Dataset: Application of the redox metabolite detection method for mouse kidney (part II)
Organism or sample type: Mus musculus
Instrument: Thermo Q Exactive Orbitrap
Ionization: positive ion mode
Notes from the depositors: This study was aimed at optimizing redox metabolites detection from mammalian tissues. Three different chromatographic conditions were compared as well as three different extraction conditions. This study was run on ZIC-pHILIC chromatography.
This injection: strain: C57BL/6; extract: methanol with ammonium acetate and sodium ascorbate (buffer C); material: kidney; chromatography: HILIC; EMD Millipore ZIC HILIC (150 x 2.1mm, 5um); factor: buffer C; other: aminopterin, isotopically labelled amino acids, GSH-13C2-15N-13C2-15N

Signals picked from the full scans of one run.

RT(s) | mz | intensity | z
1186 | 888.741 | 6.4e4 | -
1186 | 773.756 | 5.5e4 | -
1188 | 665.820 | 2.4e5 | -
1188 | 539.847 | 1.2e5 | -
1188 | 751.775 | 8.5e4 | -
1188 | 762.767 | 7.0e4 | -
1188 | 941.721 | 6.1e4 | -
1188 | 795.738 | 5.8e4 | -
1191 | 890.711 | 5.7e4 | -
1192 | 625.787 | 1.3e5 | 1
1192 | 559.856 | 8.5e4 | -
1192 | 784.746 | 5.6e4 | -
1195 | 488.840 | 6.3e4 | -
1195 | 590.807 | 5.9e4 | -
1197 | 84.911 | 5.6e4 | -
1198 | 788.789 | 6.8e4 | -
1198 | 673.807 | 6.8e4 | -
1198 | 662.816 | 6.5e4 | -
1198 | 746.798 | 5.8e4 | -
1198 | 631.815 | 5.7e4 | -
1198 | 549.806 | 5.5e4 | -
1199 | 664.792 | 8.0e4 | -
1199 | 799.780 | 6.4e4 | -
1199 | 642.806 | 6.4e4 | -
1199 | 726.790 | 6.1e4 | -
1199 | 693.816 | 5.8e4 | -
1199 | 600.815 | 5.7e4 | -
1199 | 830.779 | 5.5e4 | -
1199 | 589.825 | 5.4e4 | -
1199 | 777.798 | 5.3e4 | -
1199 | 757.788 | 5.3e4 | -
1199 | 768.779 | 5.3e4 | -
1201 | 568.785 | 2.8e5 | -
1201 | 674.749 | 1.4e5 | -
1201 | 652.765 | 1.3e5 | -
1201 | 630.785 | 1.3e5 | -
1201 | 692.784 | 9.9e4 | -
1201 | 714.767 | 9.1e4 | -
1201 | 736.749 | 8.3e4 | -
1201 | 820.731 | 8.0e4 | -
1201 | 798.748 | 7.3e4 | -
1201 | 842.712 | 6.1e4 | -
1201 | 780.714 | 6.0e4 | -
1201 | 758.730 | 6.0e4 | -
1201 | 620.824 | 6.0e4 | -
1201 | 715.798 | 6.0e4 | -
1202 | 396.848 | 5.5e5 | -
1202 | 462.820 | 4.9e5 | -
1202 | 502.812 | 2.7e5 | -
1202 | 670.803 | 1.4e5 | -
1202 | 608.777 | 1.3e5 | -
1202 | 524.820 | 1.2e5 | -
1202 | 586.821 | 1.2e5 | -
1202 | 480.857 | 1.1e5 | -
1202 | 608.802 | 1.0e5 | -
1202 | 648.821 | 7.4e4 | -
1202 | 754.785 | 6.0e4 | -
1202 | 708.757 | 5.4e4 | -
1204 | 356.856 | 7.0e5 | -
1204 | 418.856 | 2.0e5 | -
1204 | 440.839 | 1.8e5 | -
1204 | 502.838 | 1.2e5 | -
1204 | 542.857 | 1.2e5 | -
1204 | 564.839 | 7.2e4 | -
1204 | 690.724 | 6.8e4 | -
1205 | 334.874 | 3.6e5 | -
1205 | 584.758 | 1.8e5 | -
1205 | 312.892 | 1.6e5 | -
1205 | 268.902 | 1.5e5 | -
1205 | 646.759 | 1.0e5 | -
1205 | 224.912 | 9.6e4 | -
1205 | 668.740 | 9.0e4 | -
1205 | 396.874 | 8.9e4 | -
1205 | 624.777 | 8.8e4 | -
1205 | 686.778 | 8.1e4 | -
1205 | 292.882 | 7.9e4 | -
1205 | 580.813 | 7.7e4 | -
1205 | 562.774 | 7.7e4 | -
1205 | 602.793 | 7.0e4 | -
1205 | 752.724 | 6.1e4 | -
1205 | 624.750 | 5.9e4 | -
1205 | 394.853 | 5.7e4 | -
1207 | 372.830 | 4.9e5 | -
1207 | 412.822 | 3.4e5 | -
1207 | 478.794 | 2.8e5 | -
1207 | 518.787 | 1.7e5 | -
1207 | 456.813 | 1.3e5 | -
1207 | 434.830 | 1.1e5 | -
1207 | 600.733 | 9.7e4 | -
1207 | 496.831 | 8.3e4 | -
1207 | 518.812 | 8.1e4 | -
1207 | 540.794 | 7.7e4 | -
1207 | 500.870 | 7.7e4 | -
1207 | 618.768 | 7.3e4 | -
1207 | 328.881 | 7.2e4 | -
1207 | 684.715 | 6.9e4 | -
1207 | 284.867 | 6.6e4 | -
1207 | 578.750 | 6.4e4 | -
1207 | 412.848 | 6.3e4 | -
1207 | 186.918 | 6.1e4 | -
1207 | 706.696 | 5.8e4 | -
1207 | 390.830 | 5.5e4 | -
1207 | 430.822 | 5.3e4 | -
1208 | 306.858 | 7.3e5 | -
1208 | 78.956 | 4.8e5 | -
1208 | 350.848 | 2.8e5 | -
1208 | 428.796 | 2.8e5 | -
1208 | 494.768 | 2.5e5 | -
1208 | 308.856 | 1.2e5 | -
1208 | 534.761 | 1.2e5 | -
1208 | 472.787 | 1.2e5 | -
1208 | 558.831 | 9.5e4 | -
1208 | 556.768 | 9.0e4 | -
1208 | 218.896 | 8.3e4 | -
1208 | 374.827 | 7.1e4 | -
1208 | 596.786 | 7.0e4 | -
1208 | 662.734 | 6.6e4 | -
1208 | 678.707 | 6.4e4 | -
1208 | 324.859 | 6.3e4 | -
1208 | 496.766 | 6.1e4 | -
1208 | 550.735 | 5.9e4 | -
1210 | 510.743 | 2.0e5 | -
1210 | 268.863 | 1.5e5 | -
1210 | 328.866 | 1.2e5 | -
1210 | 450.804 | 9.8e4 | -
1210 | 574.805 | 9.7e4 | -
1210 | 616.707 | 7.9e4 | -
1210 | 512.805 | 7.6e4 | -
1210 | 222.917 | 7.4e4 | -
1210 | 718.725 | 6.8e4 | -
1210 | 534.786 | 6.3e4 | -
1210 | 284.876 | 6.3e4 | -
1210 | 694.684 | 5.8e4 | -
1210 | 594.726 | 5.8e4 | -
1211 | 322.832 | 5.4e5 | -
1211 | 388.804 | 3.9e5 | -
1211 | 366.822 | 2.4e5 | -
1211 | 488.761 | 1.1e5 | -
1211 | 156.945 | 1.0e5 | -
1211 | 612.761 | 8.5e4 | -
1211 | 368.820 | 7.2e4 | -
1211 | 300.841 | 7.1e4 | -
1211 | 390.801 | 6.6e4 | -
1211 | 304.863 | 6.5e4 | -
1211 | 632.682 | 6.4e4 | -
1211 | 566.707 | 6.1e4 | -
1211 | 672.699 | 5.9e4 | -
1211 | 422.778 | 5.6e4 | -
1211 | 734.699 | 5.3e4 | -
1213 | 404.778 | 2.6e5 | -
1213 | 284.837 | 2.0e5 | -
1213 | 444.771 | 1.8e5 | -
1213 | 202.892 | 1.3e5 | -
1213 | 324.830 | 1.0e5 | -
1213 | 406.776 | 8.4e4 | -
1213 | 428.822 | 8.3e4 | -
1213 | 528.779 | 7.5e4 | -
1213 | 446.769 | 7.2e4 | -
1213 | 178.903 | 6.9e4 | -
1213 | 550.760 | 6.4e4 | -
1213 | 650.717 | 6.2e4 | -
1214 | 344.840 | 1.6e5 | -
1214 | 526.716 | 1.6e5 | -
1214 | 444.796 | 1.5e5 | -
1214 | 590.779 | 1.2e5 | -
1214 | 504.735 | 1.2e5 | -
1214 | 466.778 | 1.1e5 | -
1214 | 628.735 | 1.1e5 | -
1214 | 566.734 | 9.4e4 | -
1214 | 750.673 | 6.9e4 | -
1214 | 728.691 | 6.7e4 | -
1214 | 244.883 | 5.5e4 | -
1214 | 688.673 | 5.4e4 | -
1216 | 542.690 | 1.4e5 | -
1216 | 606.753 | 1.4e5 | -
1216 | 460.745 | 1.2e5 | -
1216 | 604.690 | 6.0e4 | -
1217 | 382.796 | 3.0e5 | -
1217 | 482.752 | 1.4e5 | -
1217 | 340.804 | 1.4e5 | -
1217 | 384.794 | 9.4e4 | -
1217 | 666.689 | 7.4e4 | -
1217 | 462.742 | 5.9e4 | -
1219 | 544.753 | 1.4e5 | -
1219 | 644.709 | 1.4e5 | -
1219 | 520.709 | 9.8e4 | -
1219 | 422.750 | 9.4e4 | -
1219 | 766.647 | 6.7e4 | -
1219 | 746.664 | 5.3e4 | -
1220 | 420.752 | 2.4e5 | -
1220 | 356.778 | 1.5e5 | -
1220 | 400.768 | 1.2e5 | -
1220 | 558.664 | 1.1e5 | -
1220 | 582.708 | 1.0e5 | -
1220 | 782.621 | 8.8e4 | -
1220 | 620.663 | 7.2e4 | -
1222 | 300.811 | 3.4e5 | -
1222 | 360.814 | 2.5e5 | -
1222 | 744.665 | 8.1e4 | -
1222 | 820.575 | 6.7e4 | -
1222 | 684.663 | 6.2e4 | -
1222 | 560.662 | 5.7e4 | -
1223 | 398.770 | 3.3e5 | -
1225 | 460.770 | 2.2e5 | -
1225 | 538.681 | 8.5e4 | -
1225 | 682.664 | 8.2e4 | -
1225 | 720.620 | 6.7e4 | -
1226 | 800.593 | 8.2e4 | -
1226 | 402.782 | 6.1e4 | -
1226 | 661.682 | 6.0e4 | -
1228 | 354.780 | 3.8e5 | -
1228 | 498.726 | 1.9e5 | -
1228 | 636.639 | 8.6e4 | -
1228 | 576.635 | 6.4e4 | -
1229 | 436.726 | 2.3e5 | -
1229 | 598.682 | 1.4e5 | -
1229 | 438.724 | 9.7e4 | -
1229 | 762.638 | 9.0e4 | -
1229 | 492.692 | 8.7e4 | -
1229 | 900.550 | 7.0e4 | -
1229 | 579.704 | 5.3e4 | -
1231 | 138.919 | 2.6e5 | -
1231 | 600.680 | 7.2e4 | -
1231 | 679.659 | 7.1e4 | -
1232 | 476.744 | 3.3e5 | -
1232 | 560.726 | 1.9e5 | -
1232 | 660.683 | 1.9e5 | -
1232 | 662.681 | 1.1e5 | -
1232 | 177.879 | 9.4e4 | -
1232 | 680.658 | 7.1e4 | -
1232 | 318.783 | 6.7e4 | -
1232 | 778.612 | 6.5e4 | -
1232 | 687.647 | 6.0e4 | -
1232 | 629.681 | 5.8e4 | -
1232 | 176.867 | 5.8e4 | -
1234 | 96.928 | 2.9e5 | -
1234 | 278.829 | 1.9e5 | -
1234 | 798.595 | 1.7e5 | 1
1234 | 180.871 | 1.1e5 | -
1234 | 538.745 | 1.0e5 | -
1234 | 562.724 | 9.7e4 | -
1234 | 714.612 | 8.4e4 | -
1234 | 616.654 | 7.8e4 | -
1234 | 462.768 | 7.5e4 | -
1234 | 630.681 | 6.1e4 | -
1234 | 752.568 | 5.7e4 | -
1234 | 656.648 | 5.3e4 | -
1235 | 590.612 | 6.3e4 | -
1237 | 536.683 | 1.2e5 | -
1237 | 599.681 | 7.2e4 | -
1238 | 370.754 | 3.4e5 | -
1238 | 378.786 | 2.1e5 | -
1238 | 234.840 | 2.1e5 | -
1238 | 438.788 | 1.8e5 | -
1238 | 640.699 | 1.6e5 | -
1238 | 698.638 | 1.3e5 | -
1238 | 452.699 | 1.3e5 | -
1238 | 614.656 | 1.1e5 | -
1238 | 624.725 | 1.1e5 | -
1238 | 776.613 | 1.0e5 | -
1238 | 588.690 | 7.5e4 | 1
1238 | 454.697 | 7.0e4 | -
1238 | 494.690 | 6.2e4 | -
1238 | 652.611 | 6.1e4 | -
1238 | 500.702 | 5.3e4 | -
1238 | 738.592 | 5.2e4 | -
1240 | 232.841 | 6.7e5 | -
1240 | 276.831 | 6.4e5 | -
1240 | 376.788 | 5.9e5 | -
1240 | 414.744 | 3.6e5 | -
1240 | 638.700 | 2.8e5 | -
1240 | 622.727 | 2.3e5 | -
1240 | 576.700 | 2.1e5 | 1
1240 | 676.656 | 1.9e5 | -
1240 | 514.700 | 1.8e5 | -
1240 | 416.742 | 1.6e5 | -
1240 | 372.752 | 1.5e5 | -
1240 | 478.742 | 1.4e5 | -
1240 | 574.638 | 1.3e5 | -
1240 | 336.810 | 1.3e5 | -
1240 | 552.656 | 1.1e5 | -
1240 | 516.698 | 9.3e4 | -
1240 | 898.551 | 8.7e4 | -
1240 | 587.691 | 8.3e4 | -
1240 | 700.637 | 7.4e4 | -
1240 | 836.550 | 7.1e4 | -
1240 | 716.612 | 6.3e4 | 1
1240 | 606.668 | 5.6e4 | -
1240 | 554.654 | 5.5e4 | -
1240 | 580.702 | 5.3e4 | -
1241 | 338.832 | 2.8e5 | -
1241 | 678.655 | 1.3e5 | -
1241 | 760.639 | 1.2e5 | 1
1241 | 736.595 | 8.3e4 | -
1241 | 418.756 | 8.3e4 | -
1241 | 814.569 | 7.0e4 | -
1241 | 176.869 | 5.8e4 | -
1241 | 688.646 | 5.4e4 | -
1243 | 254.865 | 1.4e5 | -
1243 | 440.786 | 6.4e4 | -
1243 | 882.576 | 5.4e4 | -
1244 | 470.701 | 5.3e4 | -
1249 | 243.980 | 2.0e5 | -
